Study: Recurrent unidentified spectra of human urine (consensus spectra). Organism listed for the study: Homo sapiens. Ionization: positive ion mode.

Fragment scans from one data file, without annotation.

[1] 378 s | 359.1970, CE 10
{183.0643 ... 1; 359.1969 ... 100}

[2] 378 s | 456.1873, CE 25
{221.0812 ... 100; 280.1547 ... 9; 397.1134 ... 9; 456.1872 ... 19}

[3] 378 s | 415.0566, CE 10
{239.0771 ... 1; 239.0905 ... 1; 415.0565 ... 100}

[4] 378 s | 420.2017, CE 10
{420.2016 ... 100}

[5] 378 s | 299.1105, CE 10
{239.0706 ... 1; 299.1105 ... 100}

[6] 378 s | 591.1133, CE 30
{238.0379 ... 91; 252.0171 ... 31; 256.0485 ... 62; 266.0328 ... 6; 270.0278 ... 31; 280.0485 ... 46; 292.0485 ... 18; 295.0130 ... 10; 301.0252 ... 6; 306.0643 ... 6; 308.0434 ... 100; 309.0469 ... 8; 316.0486 ... 8; 320.0434 ... 9; 326.0541 ... 13; 332.0435 ... 10; 334.0592 ... 30; 335.0626 ... 7; 336.0384 ... 38; 354.0490 ... 8; 356.0673 ... 13; 360.0385 ... 13; 371.0910 ... 17; 374.0780 ... 25; 378.0490 ... 5; 389.1015 ... 26; 415.0807 ... 60; 416.0864 ... 6}

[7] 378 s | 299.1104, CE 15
{194.1178 ... 1; 239.0704 ... 1; 240.0869 ... 1; 256.9088 ... 1; 299.1105 ... 100}

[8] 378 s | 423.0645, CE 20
{181.0721 ... 2; 235.0827 ... 1; 247.0582 ... 1; 247.0940 ... 1; 261.0043 ... 2; 292.1043 ... 2; 343.0711 ... 1; 361.0822 ... 3; 397.0847 ... 1; 405.0501 ... 1; 405.1014 ... 2; 405.1881 ... 1; 423.0643 ... 100}

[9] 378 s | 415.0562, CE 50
{91.0543 ... 4; 110.0714 ... 4; 113.9638 ... 3; 135.0666 ... 5; 148.0381 ... 5; 163.0616 ... 100; 181.0721 ... 5; 182.0014 ... 3; 191.0016 ... 7; 195.9805 ... 38; 197.9961 ... 5; 206.9964 ... 5; 209.0121 ... 7; 213.9911 ... 9; 237.0072 ... 7; 253.0020 ... 71; 267.0174 ... 3; 270.0047 ... 5; 271.0125 ... 15; 279.0203 ... 5; 314.0446 ... 8; 319.0238 ... 36; 330.0400 ... 3; 332.0554 ... 12; 358.0344 ... 3; 369.0504 ... 6; 371.0662 ... 6; 376.0450 ... 11}

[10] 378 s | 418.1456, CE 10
{182.0808 ... 100; 183.0842 ... 7; 358.1132 ... 2}

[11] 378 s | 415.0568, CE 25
{136.0617 ... 1; 157.0681 ... 1; 163.0616 ... 4; 181.0721 ... 1; 221.0664 ... 1; 239.0767 ... 1; 239.0894 ... 2; 309.0643 ... 1; 332.0558 ... 1; 358.0348 ... 1; 371.0658 ... 9; 376.0452 ... 3; 389.0766 ... 9; 415.0562 ... 100}

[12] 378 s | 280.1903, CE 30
{58.0646 ... 100}

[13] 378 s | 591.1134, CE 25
{238.0381 ... 60; 252.0173 ... 14; 256.0487 ... 24; 270.0281 ... 9; 280.0487 ... 24; 292.0488 ... 10; 294.0278 ... 5; 295.0132 ... 5; 308.0436 ... 52; 316.0487 ... 10; 320.0436 ... 5; 326.0541 ... 5; 332.0438 ... 5; 334.0593 ... 25; 335.0626 ... 5; 336.0386 ... 46; 337.0421 ... 4; 354.0494 ... 7; 356.0673 ... 4; 360.0386 ... 13; 371.0911 ... 13; 374.0781 ... 6; 378.0492 ... 4; 389.1016 ... 13; 396.0597 ... 11; 414.0703 ... 8; 415.0808 ... 100; 416.0863 ... 11}

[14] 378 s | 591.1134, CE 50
{98.9747 ... 5; 126.9696 ... 9; 128.9853 ... 8; 144.9802 ... 28; 162.9908 ... 15; 164.0700 ... 12; 179.0010 ... 5; 186.9909 ... 5; 197.0116 ... 11; 205.0040 ... 9; 208.0276 ... 23; 214.9858 ... 5; 223.0147 ... 71; 226.0381 ... 33; 238.0382 ... 99; 239.0418 ... 7; 241.0252 ... 100; 242.0288 ... 5; 252.0174 ... 14; 256.0488 ... 35; 259.0359 ... 11; 266.0332 ... 13; 270.0281 ... 8; 280.0488 ... 21; 301.0253 ... 11; 308.0436 ... 18; 319.0360 ... 5; 374.0783 ... 5}

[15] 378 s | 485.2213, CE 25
{181.0720 ... 1; 485.2210 ... 100}

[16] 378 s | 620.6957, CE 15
{181.0719 ... 2; 188.1029 ... 3; 257.9804 ... 1; 259.1405 ... 1; 316.1618 ... 4; 375.1304 ... 1; 440.1102 ... 1; 510.1156 ... 24; 511.1190 ... 4; 583.6952 ... 1; 602.6852 ... 1; 611.6911 ... 7; 612.1913 ... 4; 620.6952 ... 100}

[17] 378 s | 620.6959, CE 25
{115.0867 ... 2; 131.0814 ... 3; 181.0719 ... 3; 188.1030 ... 10; 259.1401 ... 3; 316.1620 ... 6; 357.1192 ... 3; 375.1305 ... 13; 380.0648 ... 2; 440.1104 ... 44; 441.1137 ... 5; 467.0973 ... 6; 510.1158 ... 100; 511.1190 ... 16; 583.6949 ... 3; 611.6909 ... 2; 620.6955 ... 4}

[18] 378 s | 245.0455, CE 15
{117.0848 ... 1; 147.0440 ... 3; 165.0534 ... 3; 173.0135 ... 4; 181.0838 ... 4; 181.0972 ... 1; 193.9900 ... 7; 199.0277 ... 1; 199.0427 ... 2; 203.0002 ... 1; 203.0425 ... 1; 203.9741 ... 1; 217.0059 ... 14; 221.9850 ... 5; 227.1219 ... 2; 227.1401 ... 3; 227.1833 ... 1; 239.9951 ... 1; 245.0456 ... 100}

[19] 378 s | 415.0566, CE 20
{181.0721 ... 1; 239.0897 ... 2; 371.0649 ... 2; 389.0764 ... 2; 415.0563 ... 100}

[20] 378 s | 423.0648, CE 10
{361.0816 ... 1; 405.1007 ... 3; 423.0640 ... 100}

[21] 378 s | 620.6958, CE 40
{204.0769 ... 5; 225.0197 ... 4; 253.0511 ... 4; 258.0878 ... 5; 260.1032 ... 48; 281.0459 ... 21; 287.1140 ... 8; 296.0568 ... 6; 299.0568 ... 7; 299.1463 ... 12; 301.1623 ... 6; 315.1089 ... 5; 324.0515 ... 5; 329.1246 ... 5; 330.1323 ... 5; 340.0923 ... 7; 342.1087 ... 31; 355.1729 ... 5; 357.1196 ... 24; 359.1354 ... 7; 375.1297 ... 10; 379.0577 ... 16; 380.0650 ... 13; 387.0840 ... 11; 440.1105 ... 100; 441.1129 ... 14; 467.0978 ... 9; 510.1159 ... 18}

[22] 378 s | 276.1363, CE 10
{100.1123 ... 37; 184.0527 ... 1; 220.0738 ... 2; 276.1364 ... 100}

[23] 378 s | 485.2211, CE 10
{485.2207 ... 100}

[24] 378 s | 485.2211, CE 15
{181.0720 ... 1; 485.2207 ... 100}

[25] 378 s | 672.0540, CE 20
{234.0090 ... 3; 252.0180 ... 7; 270.0286 ... 4; 294.0287 ... 29; 312.0391 ... 6; 318.9794 ... 3; 322.0235 ... 6; 331.9748 ... 6; 348.0396 ... 2; 350.0186 ... 29; 410.0397 ... 100; 416.0655 ... 68; 428.0505 ... 10; 434.0751 ... 3; 496.0222 ... 56}

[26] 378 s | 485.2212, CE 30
{181.0719 ... 1; 184.1694 ... 1; 485.2207 ... 100}

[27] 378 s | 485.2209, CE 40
{178.2268 ... 1; 184.1697 ... 1; 485.2208 ... 100}

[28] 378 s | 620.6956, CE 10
{181.0719 ... 3; 510.1148 ... 2; 620.6951 ... 100}

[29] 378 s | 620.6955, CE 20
{181.0721 ... 5; 188.1032 ... 10; 259.1397 ... 5; 316.1619 ... 14; 375.1304 ... 9; 440.1107 ... 16; 467.0981 ... 3; 510.1158 ... 100; 511.1189 ... 15; 574.6891 ... 4; 583.6957 ... 7; 598.7007 ... 3; 602.6813 ... 3; 611.6904 ... 11; 612.1923 ... 8; 620.6951 ... 57}

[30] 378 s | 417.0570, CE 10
{241.0709 ... 2; 303.0707 ... 1; 399.0837 ... 4; 417.0572 ... 100}

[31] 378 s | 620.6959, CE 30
{113.0711 ... 3; 115.0866 ... 4; 131.0815 ... 5; 172.1080 ... 3; 181.0720 ... 3; 188.1035 ... 10; 260.1033 ... 7; 281.0464 ... 4; 299.1464 ... 3; 301.1618 ... 2; 316.1618 ... 2; 330.1328 ... 3; 342.1088 ... 5; 357.1195 ... 11; 359.1359 ... 4; 375.1302 ... 17; 379.0576 ... 6; 379.1731 ... 3; 380.0651 ... 6; 387.0838 ... 3; 422.1017 ... 3; 438.1148 ... 2; 440.1106 ... 100; 441.1137 ... 14; 451.1028 ... 4; 467.0969 ... 13; 510.1159 ... 93; 511.1192 ... 15}

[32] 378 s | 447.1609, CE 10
{89.0705 ... 2; 90.0546 ... 10; 182.0809 ... 100; 183.0843 ... 6; 271.9772 ... 2; 317.1138 ... 7; 349.9849 ... 5; 358.1132 ... 4; 359.0546 ... 2; 403.0441 ... 3; 429.0605 ... 7; 447.1630 ... 5}

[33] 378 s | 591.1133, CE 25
{238.0371 ... 29; 252.0163 ... 7; 256.0478 ... 29; 270.0271 ... 9; 280.0479 ... 17; 292.0478 ... 6; 294.0270 ... 3; 295.0124 ... 4; 308.0427 ... 38; 316.0480 ... 4; 320.0426 ... 4; 326.0535 ... 6; 332.0430 ... 3; 334.0586 ... 26; 335.0622 ... 4; 336.0378 ... 35; 337.0413 ... 3; 354.0485 ... 11; 360.0380 ... 10; 371.0903 ... 6; 374.0773 ... 5; 378.0485 ... 6; 389.1010 ... 15; 396.0592 ... 8; 414.0178 ... 3; 414.0698 ... 15; 415.0802 ... 100; 416.0855 ... 8}

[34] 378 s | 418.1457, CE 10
{182.0809 ... 100; 183.0843 ... 7}

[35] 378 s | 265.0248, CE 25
{58.0653 ... 3; 84.9600 ... 19; 102.9706 ... 5; 219.0192 ... 3; 237.0298 ... 18; 255.0404 ... 100; 265.0249 ... 9}

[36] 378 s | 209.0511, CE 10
{96.0809 ... 6; 134.0602 ... 6; 134.0966 ... 3; 148.9855 ... 11; 149.0600 ... 16; 163.0757 ... 9; 166.9958 ... 17; 167.9865 ... 2; 172.0020 ... 10; 181.0725 ... 14; 181.0973 ... 21; 185.9877 ... 68; 186.9832 ... 17; 191.0707 ... 40; 191.0815 ... 7; 191.1073 ... 24; 191.1182 ... 8; 191.1435 ... 9; 192.1022 ... 10; 200.0460 ... 17; 209.0481 ... 100}

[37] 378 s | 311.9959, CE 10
{134.0269 ... 8; 178.2256 ... 2; 180.0880 ... 33; 197.1282 ... 6; 206.0126 ... 9; 212.0047 ... 6; 224.0230 ... 21; 230.0239 ... 24; 232.0056 ... 10; 247.9992 ... 6; 248.0342 ... 100; 250.0145 ... 10; 266.0448 ... 84; 269.9740 ... 13; 270.9683 ... 14; 271.0612 ... 5; 287.9846 ... 21; 288.9788 ... 7; 294.0097 ... 6; 311.9962 ... 98}

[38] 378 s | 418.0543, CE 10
{242.0736 ... 1; 418.0544 ... 100}

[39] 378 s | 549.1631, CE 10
{549.1624 ... 100; 549.2490 ... 1}

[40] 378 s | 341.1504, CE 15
{114.0665 ... 3; 163.0587 ... 1; 165.0551 ... 2; 165.0911 ... 1; 166.0503 ... 1; 221.0238 ... 1; 239.0344 ... 1; 258.0051 ... 1; 281.0450 ... 2; 299.0556 ... 1; 341.1503 ... 100}

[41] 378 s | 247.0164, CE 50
{55.9343 ... 5; 90.9476 ... 2; 91.0541 ... 4; 107.0491 ... 2; 111.0440 ... 3; 121.0283 ... 100; 122.0316 ... 6; 122.0600 ... 2; 138.9840 ... 4; 150.9841 ... 3; 166.9790 ... 63; 167.9822 ... 3; 177.9950 ... 3; 184.9895 ... 3; 193.9899 ... 3; 196.0056 ... 2; 224.0005 ... 5}

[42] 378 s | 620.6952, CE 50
{167.0928 ... 7; 204.0768 ... 10; 225.0194 ... 14; 235.1187 ... 5; 253.0505 ... 8; 254.0224 ... 6; 256.0720 ... 8; 258.0871 ... 9; 260.1028 ... 100; 261.1065 ... 8; 274.0822 ... 5; 281.0457 ... 30; 296.0564 ... 9; 299.0564 ... 8; 299.1457 ... 9; 314.1128 ... 6; 315.1084 ... 7; 339.1083 ... 6; 340.0924 ... 13; 342.1083 ... 50; 343.1117 ... 5; 357.1191 ... 19; 379.0575 ... 10; 380.0649 ... 13; 387.0835 ... 12; 396.0598 ... 5; 440.1097 ... 32; 441.1122 ... 5}

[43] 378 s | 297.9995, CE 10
{254.0092 ... 1; 257.0190 ... 1; 279.9882 ... 1; 280.0489 ... 1; 280.9966 ... 1; 297.9996 ... 100}

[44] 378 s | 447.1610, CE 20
{89.0705 ... 2; 90.0546 ... 15; 182.0809 ... 100; 183.0843 ... 5; 317.1142 ... 7; 349.9852 ... 4; 358.1130 ... 6; 359.0556 ... 2; 429.0607 ... 4}

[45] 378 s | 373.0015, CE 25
{121.0281 ... 7; 144.0653 ... 7; 196.0956 ... 3; 197.0782 ... 2; 208.0276 ... 2; 226.0385 ... 3; 234.0072 ... 15; 252.0178 ... 100; 253.0022 ... 3; 253.0213 ... 6; 270.0284 ... 58; 271.0318 ... 5; 331.9747 ... 3; 349.9851 ... 10}

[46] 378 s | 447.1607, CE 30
{90.0546 ... 14; 108.0440 ... 4; 182.0808 ... 100; 183.0843 ... 5; 252.0175 ... 8; 270.0280 ... 4; 317.1142 ... 3}

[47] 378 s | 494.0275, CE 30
{182.0808 ... 3; 238.0383 ... 68; 239.0417 ... 5; 256.0489 ... 27; 266.0332 ... 2; 275.0337 ... 3; 280.0490 ... 17; 292.0489 ... 6; 301.0252 ... 2; 308.0437 ... 32; 309.0471 ... 3; 316.0489 ... 4; 317.9950 ... 100; 318.9982 ... 7; 320.0434 ... 3; 326.0543 ... 3; 332.0440 ... 3; 334.0594 ... 7; 336.0056 ... 98; 336.0379 ... 13; 337.0088 ... 7; 360.0391 ... 5}

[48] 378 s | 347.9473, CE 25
{121.0282 ... 18; 134.0598 ... 3; 137.0595 ... 2; 184.0105 ... 5; 205.9897 ... 3; 224.0003 ... 100; 225.0033 ... 6; 226.0387 ... 3; 242.0108 ... 5; 252.0178 ... 7; 267.9902 ... 7; 270.0285 ... 4}

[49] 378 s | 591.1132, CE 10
{396.0582 ... 1; 410.0396 ... 1; 411.0233 ... 6; 414.0159 ... 5; 414.0690 ... 6; 415.0173 ... 2; 415.0799 ... 52; 416.0846 ... 3; 573.1022 ... 4; 591.1126 ... 100}

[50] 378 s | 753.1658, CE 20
{238.0355 ... 8; 256.0462 ... 13; 266.0306 ... 3; 280.0463 ... 8; 284.0414 ... 3; 292.0464 ... 6; 308.0414 ... 20; 312.0362 ... 3; 316.0463 ... 3; 317.0471 ... 3; 320.0414 ... 3; 326.0520 ... 4; 334.0571 ... 34; 336.0364 ... 58; 337.0399 ... 4; 354.0471 ... 22; 360.0365 ... 11; 378.0471 ... 9; 396.0578 ... 72; 397.0611 ... 5; 401.0996 ... 14; 414.0684 ... 100; 415.0718 ... 8; 419.1103 ... 5; 432.0794 ... 5; 577.1327 ... 68; 578.1360 ... 9; 753.1657 ... 4}

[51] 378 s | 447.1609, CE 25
{90.0545 ... 15; 182.0808 ... 100; 183.0843 ... 5; 226.1225 ... 2; 252.0176 ... 5; 270.0286 ... 3; 317.1140 ... 5; 349.9852 ... 3; 358.1136 ... 3; 429.0620 ... 2}
